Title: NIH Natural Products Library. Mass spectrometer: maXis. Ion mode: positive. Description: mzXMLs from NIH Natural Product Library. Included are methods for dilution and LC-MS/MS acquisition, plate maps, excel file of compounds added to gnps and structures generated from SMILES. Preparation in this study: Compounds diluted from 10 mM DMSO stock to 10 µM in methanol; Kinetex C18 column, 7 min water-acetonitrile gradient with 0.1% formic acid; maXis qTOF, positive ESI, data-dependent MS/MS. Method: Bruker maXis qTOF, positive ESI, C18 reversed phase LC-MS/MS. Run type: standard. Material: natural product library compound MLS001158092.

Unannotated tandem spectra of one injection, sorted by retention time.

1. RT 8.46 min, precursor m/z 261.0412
Vs, > 50 % at m/z 162.937 233.116 230.106 258.179 235.123 231.106 258.089.
S, 20–50 % at m/z 248.141 241.050.

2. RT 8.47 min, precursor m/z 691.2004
Vs, > 50 % at m/z 251.090 631.416.
S, 20–50 % at m/z 269.101 252.098 215.074 233.081 325.161 689.514 158.972 516.338 687.444 270.106 205.085 688.470 459.274 662.078 519.283 571.385.

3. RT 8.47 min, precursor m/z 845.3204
Vs, > 50 % at m/z 842.578 843.581 279.087 674.467.
S, 20–50 % at m/z 318.171 265.966 346.163 673.462 785.602 561.335 297.086 730.509 842.655 783.570 205.082 498.271 562.345 294.947.

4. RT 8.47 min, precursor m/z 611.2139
Vs, > 50 % at m/z 609.338 283.261.
S, 20–50 % at m/z 283.299 207.045 467.282 544.652 607.886 153.116 371.167 389.199 576.877 357.052 371.301 575.921 139.997 159.081 251.093 320.876.

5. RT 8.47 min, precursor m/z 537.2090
Vs, > 50 % at m/z 284.328 283.286 158.993 142.061 533.359 399.205 184.895 171.067 349.968 107.071 247.026 213.029 245.068 323.187 514.179 130.163 194.000 494.775.

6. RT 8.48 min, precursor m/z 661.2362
Vs, > 50 % at m/z 225.076 207.064 377.189.
S, 20–50 % at m/z 658.499 601.442 179.070 133.066 549.339 489.318.
M, 5–20 % at m/z 189.058 161.060 550.338 602.443 490.322 659.496 547.384 172.115 383.143.

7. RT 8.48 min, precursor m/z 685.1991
Vs, > 50 % at m/z 628.463 637.056 683.575 359.885 521.239 233.256 534.154 606.194 371.176 572.401 290.150 300.838 309.064 628.156 218.035 311.262 516.314 683.420.

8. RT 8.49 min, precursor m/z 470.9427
Vs, > 50 % at m/z 172.117 116.053.
S, 20–50 % at m/z 174.107 173.113 239.052 323.109 469.385.
M, 5–20 % at m/z 238.062 270.016 207.882 149.994 239.079 357.059 134.999 125.098 331.048 286.029 129.986.

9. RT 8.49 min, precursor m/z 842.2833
Vs, > 50 % at m/z 279.084 226.949 261.081 300.164 364.172 673.470 217.075.
S, 20–50 % at m/z 227.957 561.341 782.555 158.962 347.171 297.099 346.163 159.076 499.296 558.280 280.093.

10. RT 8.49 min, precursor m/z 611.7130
Vs, > 50 % at m/z 609.324.
S, 20–50 % at m/z 284.263 608.715 233.080 306.885 254.870 326.962 576.375 528.233 265.969 217.110 507.347 213.006 243.938 256.228 267.012 283.258 386.330.

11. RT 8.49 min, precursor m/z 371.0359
Vs, > 50 % at m/z 283.258 369.423 150.011 335.878.
S, 20–50 % at m/z 172.104 268.171 310.311 369.298 300.124 261.914 108.086 273.263 368.424 324.322 369.218.
M, 5–20 % at m/z 369.114.

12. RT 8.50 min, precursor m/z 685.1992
Vs, > 50 % at m/z 516.324 265.952 683.042 272.135 683.417 386.142 440.198 576.885 683.546 187.072 234.153 107.967 195.094 216.137 277.169 357.145 608.405 150.126.

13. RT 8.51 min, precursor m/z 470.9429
Vs, > 50 % at m/z 172.117 116.053.
S, 20–50 % at m/z 173.113 469.384 239.050 269.042.
M, 5–20 % at m/z 323.111 127.044 147.985 469.314 128.142 107.973 205.975 343.058 174.118 208.078 158.980 338.238.

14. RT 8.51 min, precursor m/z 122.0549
Vs, > 50 % at m/z 107.071.
S, 20–50 % at m/z 106.064.
M, 5–20 % at m/z 108.072.

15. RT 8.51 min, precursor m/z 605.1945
Vs, > 50 % at m/z 225.078 161.059 179.067.
S, 20–50 % at m/z 493.265 493.275 603.433 207.061 545.377 381.152 226.951 383.144 494.288 197.077 602.482.
M, 5–20 % at m/z 399.240 153.885 546.385 489.315.

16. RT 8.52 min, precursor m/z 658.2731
Vs, > 50 % at m/z 225.077 601.436 546.386.
S, 20–50 % at m/z 547.380 179.070 377.190 576.374 129.988 550.326 447.885 656.313 656.491 439.209 489.307 322.121 416.232 313.309 343.998.

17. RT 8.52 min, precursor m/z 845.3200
Vs, > 50 % at m/z 842.574 843.571.
S, 20–50 % at m/z 673.465 842.663 670.437 226.946 279.083 282.141 254.150 251.091 280.081 208.102 297.090 408.209 674.460 672.464 386.166 722.531.

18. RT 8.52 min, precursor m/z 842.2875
Vs, > 50 % at m/z 279.083 673.486 839.554 297.094.
S, 20–50 % at m/z 785.589 561.341 328.161 187.069 782.545 309.215 733.486 185.214 286.952 362.914 610.391 161.093 180.173 217.080.

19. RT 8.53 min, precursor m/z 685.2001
Vs, > 50 % at m/z 226.946 404.208 628.461 200.126 621.419 313.150 495.247 595.105 485.954 609.408 188.151 445.117 681.545 683.421 682.571 219.783 295.781 612.569.

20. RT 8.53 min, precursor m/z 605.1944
Vs, > 50 % at m/z 493.274 545.385 225.074 281.137 207.063 189.053 603.411 433.253.
S, 20–50 % at m/z 133.062 161.057 134.070 489.320 321.128 434.254 117.068 546.363 565.677 225.850.

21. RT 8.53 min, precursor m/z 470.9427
Vs, > 50 % at m/z 172.114 116.051.
S, 20–50 % at m/z 286.034.
M, 5–20 % at m/z 239.053 135.005 277.135 324.106 325.132 298.990 102.860 215.091 251.051 316.094 390.149 118.054 468.348 288.032 453.059.

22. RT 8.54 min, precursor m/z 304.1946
Vs, > 50 % at m/z 212.234.
S, 20–50 % at m/z 135.878 241.229 288.123 172.112 213.235 245.117 277.168.
M, 5–20 % at m/z 180.884 279.902 212.765.

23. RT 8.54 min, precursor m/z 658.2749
Vs, > 50 % at m/z 207.065 179.071 225.075 601.442 489.314.
S, 20–50 % at m/z 439.205 416.238 495.260 175.950 307.153 544.339 549.328 551.303 224.870 373.112 550.332 371.239 546.374.

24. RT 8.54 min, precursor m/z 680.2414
Vs, > 50 % at m/z 495.266 607.395.
S, 20–50 % at m/z 551.325 383.140 439.202 496.264 384.147 552.331 440.201.
M, 5–20 % at m/z 608.388 428.406 440.866 510.340 613.407 528.217 664.467 558.411 663.453.

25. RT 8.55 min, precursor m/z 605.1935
Vs, > 50 % at m/z 545.384 225.075 133.066 179.068 189.055.
S, 20–50 % at m/z 602.441 603.419 161.058 207.065 433.255 208.068 493.279 321.131 226.080 434.259 547.379 105.076 546.377.

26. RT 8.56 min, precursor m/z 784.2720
Vs, > 50 % at m/z 122.097.
S, 20–50 % at m/z 123.097.
M, 5–20 % at m/z 124.087 226.954 495.264 551.320.
W, ≤ 5 % at m/z 439.205 294.942 129.989 782.552 607.395 781.529 571.366 110.895 158.964 272.174 252.994 125.094.

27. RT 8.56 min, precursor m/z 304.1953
Vs, > 50 % at m/z 212.236.
S, 20–50 % at m/z 304.195 156.077 212.138 274.032 213.234 302.167 233.030.
M, 5–20 % at m/z 195.096 217.047.

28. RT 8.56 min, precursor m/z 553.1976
Vs, > 50 % at m/z 550.626 551.642 551.364.
S, 20–50 % at m/z 445.776 283.244 196.974 296.332 435.212 489.281 158.960 344.248.
M, 5–20 % at m/z 184.883 551.695 312.305 259.131 216.921 403.457 465.242.

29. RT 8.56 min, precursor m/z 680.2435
Vs, > 50 % at m/z 495.262 551.322 496.265 439.205.
S, 20–50 % at m/z 607.391 608.398 552.327 384.152.
M, 5–20 % at m/z 678.474 383.135 308.151 678.455 677.326 440.203 609.372 109.100 261.118 311.303.

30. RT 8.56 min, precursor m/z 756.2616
Vs, > 50 % at m/z 686.437 685.436.
S, 20–50 % at m/z 216.921 256.131 605.409 606.377 688.438 687.457 147.119 151.960 530.442 697.522 226.949 371.155 97.080 213.948 607.353 754.490.

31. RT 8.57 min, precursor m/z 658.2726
Vs, > 50 % at m/z 225.074 179.068 546.378 495.263.
S, 20–50 % at m/z 161.061 490.289 489.332 107.087 656.439 549.331 134.109 642.894 621.383 117.922 137.092 438.249 339.281 474.310.

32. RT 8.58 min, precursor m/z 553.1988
Vs, > 50 % at m/z 551.630 298.339.
S, 20–50 % at m/z 550.631 460.004 551.356 310.834 107.964 515.723 175.952 477.246 129.986 283.068 551.469 213.003 313.164 520.293 216.919 271.144.

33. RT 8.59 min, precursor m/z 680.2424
Vs, > 50 % at m/z 495.262 551.324 439.202 496.266.
S, 20–50 % at m/z 607.391 552.325 383.140 608.394.
M, 5–20 % at m/z 384.138 440.204 664.463 327.079 609.408 678.433 553.337 663.451 385.430 607.835.

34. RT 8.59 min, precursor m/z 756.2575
Vs, > 50 % at m/z 685.433 686.437.
S, 20–50 % at m/z 753.547 535.327 472.282 265.963 320.149 584.411 510.475 665.867.
M, 5–20 % at m/z 317.171 165.063 274.138 338.161 256.125 543.922 208.082 153.143.

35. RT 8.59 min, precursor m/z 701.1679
Vs, > 50 % at m/z 591.389 226.951.
S, 20–50 % at m/z 699.507 337.229 450.948 330.251 326.058 186.979 158.966 475.352 200.862 314.042 331.250 698.504 191.932 228.135 257.203 698.962.

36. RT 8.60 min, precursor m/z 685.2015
Vs, > 50 % at m/z 440.210.

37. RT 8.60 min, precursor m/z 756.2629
Vs, > 50 % at m/z 685.437.
S, 20–50 % at m/z 686.442 584.389 158.967 320.151 256.131 687.426 385.197 135.008.
M, 5–20 % at m/z 171.121 644.404 717.853 235.056 95.067 576.427 396.904 423.437 292.160.

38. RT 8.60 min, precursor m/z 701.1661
Vs, > 50 % at m/z 158.965.
S, 20–50 % at m/z 591.396 698.473 362.916 134.165 420.216 619.403 632.388 265.022 528.338 625.929 699.469 461.244 685.434 699.586 182.054 640.437 188.127.

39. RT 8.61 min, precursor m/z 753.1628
Vs, > 50 % at m/z 685.432.
S, 20–50 % at m/z 686.435 709.382 320.145.
M, 5–20 % at m/z 687.442 711.354 749.502 321.156 165.055 150.128 710.388 711.396 256.134 317.161 383.141 715.983 423.289 424.273.

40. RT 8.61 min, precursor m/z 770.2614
Vs, > 50 % at m/z 108.081.
S, 20–50 % at m/z 109.080.
M, 5–20 % at m/z 226.950 685.431 429.248 686.432 439.279 220.259 692.370 727.380 518.761 110.081 327.981 438.788 253.217 441.264 216.234 231.130.

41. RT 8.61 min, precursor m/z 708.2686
Vs, > 50 % at m/z 495.266 496.264 440.216 439.200 607.388 551.329.
S, 20–50 % at m/z 705.525 607.427 552.330 216.919 553.326 669.485 148.118 661.443 402.943 706.355 257.249 347.174.

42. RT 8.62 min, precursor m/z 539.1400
Vs, > 50 % at m/z 497.277.
S, 20–50 % at m/z 498.281 441.217.
M, 5–20 % at m/z 537.386 515.292 494.344 521.506 537.341 512.338 358.771 442.215 129.986 349.141 149.050 320.864 371.154 477.467 498.388.

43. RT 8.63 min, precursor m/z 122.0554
Vs, > 50 % at m/z 106.067 107.071.
S, 20–50 % at m/z 120.077 101.007.

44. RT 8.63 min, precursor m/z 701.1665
Vs, > 50 % at m/z 226.949 256.134 302.147.
S, 20–50 % at m/z 174.060 158.963 173.063 228.102 640.458 228.141 284.137 307.076 473.267 638.764 476.250 479.264 176.077 229.113 218.143.

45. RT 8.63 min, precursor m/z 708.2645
Vs, > 50 % at m/z 551.317 439.203 495.259 607.382.
S, 20–50 % at m/z 440.197 496.270 705.475 608.394 687.462 706.514 552.338 497.275 467.194 243.093 688.471 663.448 479.927 635.403.

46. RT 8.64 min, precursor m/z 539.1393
Vs, > 50 % at m/z 497.274.
S, 20–50 % at m/z 441.220 498.286 148.067 536.609 442.207 158.960.
M, 5–20 % at m/z 418.156 537.257 240.224 496.749 511.378 147.068 300.209 466.664 215.090 174.107 226.951.

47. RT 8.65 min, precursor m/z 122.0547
Vs, > 50 % at m/z 107.072 106.066.
S, 20–50 % at m/z 120.082 107.027 108.069.

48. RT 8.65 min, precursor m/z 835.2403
Vs, > 50 % at m/z 173.077.
M, 5–20 % at m/z 174.081 172.113 226.952 685.425 832.603 700.487 175.124 150.955 256.128 169.091 684.320 145.084 216.930 631.084 672.166 143.134 147.061.

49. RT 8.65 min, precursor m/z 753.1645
Vs, > 50 % at m/z 685.432 686.437.
S, 20–50 % at m/z 320.143 472.261 710.384.
M, 5–20 % at m/z 711.391 584.394 697.506 653.306 687.433 582.317 248.883 751.474 226.951 251.171 317.163 696.503 304.973.

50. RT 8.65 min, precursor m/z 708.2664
Vs, > 50 % at m/z 495.265 607.395 551.317 439.193 664.457 496.261 608.398.
S, 20–50 % at m/z 705.509 687.461 552.330 174.943 226.959 383.034 636.983 322.177 233.091 178.172 495.321.

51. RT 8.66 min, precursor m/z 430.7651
Vs, > 50 % at m/z 226.954 158.965.
S, 20–50 % at m/z 205.900 311.287 311.345 428.306 184.889 344.267 312.301.
M, 5–20 % at m/z 311.957.

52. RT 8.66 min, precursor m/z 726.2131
Vs, > 50 % at m/z 685.432.
S, 20–50 % at m/z 686.434.
M, 5–20 % at m/z 687.437.
W, ≤ 5 % at m/z 688.441.

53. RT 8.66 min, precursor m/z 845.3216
Vs, > 50 % at m/z 279.084 233.078 297.097 251.095 185.112 561.332 158.967 182.184 842.575 207.096 785.593 843.626 843.648.
S, 20–50 % at m/z 159.002 158.096 110.847 599.350 186.107.

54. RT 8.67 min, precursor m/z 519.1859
Vs, > 50 % at m/z 407.238.
S, 20–50 % at m/z 517.358 408.245 516.369 482.796 225.038 427.977 432.804 158.962 270.319.
M, 5–20 % at m/z 319.276 233.748 431.373 295.141 284.026 337.857 470.159 323.161.

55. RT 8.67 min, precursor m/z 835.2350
Vs, > 50 % at m/z 173.078.
M, 5–20 % at m/z 175.123 226.950 172.112 362.935 173.108 174.080 685.439 177.960 216.108 343.160 831.566 170.149 158.966 686.442 832.581 243.935 133.081.

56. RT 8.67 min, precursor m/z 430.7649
Vs, > 50 % at m/z 158.960 311.286 428.410.
S, 20–50 % at m/z 261.128 222.117 174.104 354.677 172.117 312.294 284.778 151.149 429.238 129.984 428.327 388.189 429.197.
M, 5–20 % at m/z 373.312 311.820.

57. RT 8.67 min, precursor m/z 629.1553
Vs, > 50 % at m/z 296.144 626.412 321.881 518.415 306.888 598.394 626.873 389.206 626.347 137.008 627.398 152.997 573.462 357.148 627.451 544.376.
S, 20–50 % at m/z 330.078 457.382.

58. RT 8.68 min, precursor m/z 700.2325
Vs, > 50 % at m/z 226.948 158.968 256.130 640.455.
S, 20–50 % at m/z 274.143 641.478 302.144 416.199 528.329 693.468 697.391 642.451 201.127 630.391 162.944 437.883 203.167 265.109.

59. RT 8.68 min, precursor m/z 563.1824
Vs, > 50 % at m/z 561.400 226.949 561.388 150.976.
S, 20–50 % at m/z 330.247 218.923 314.871 561.519 421.427 513.938 197.964 529.801 210.120 281.309 174.002 361.127 385.422 521.315.

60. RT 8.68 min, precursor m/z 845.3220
Vs, > 50 % at m/z 279.084 673.469 233.073 297.099 843.606 842.643 280.093.
S, 20–50 % at m/z 189.088 673.433 431.174 207.105 182.195 391.278 156.072 226.954 235.094 561.335 783.584.
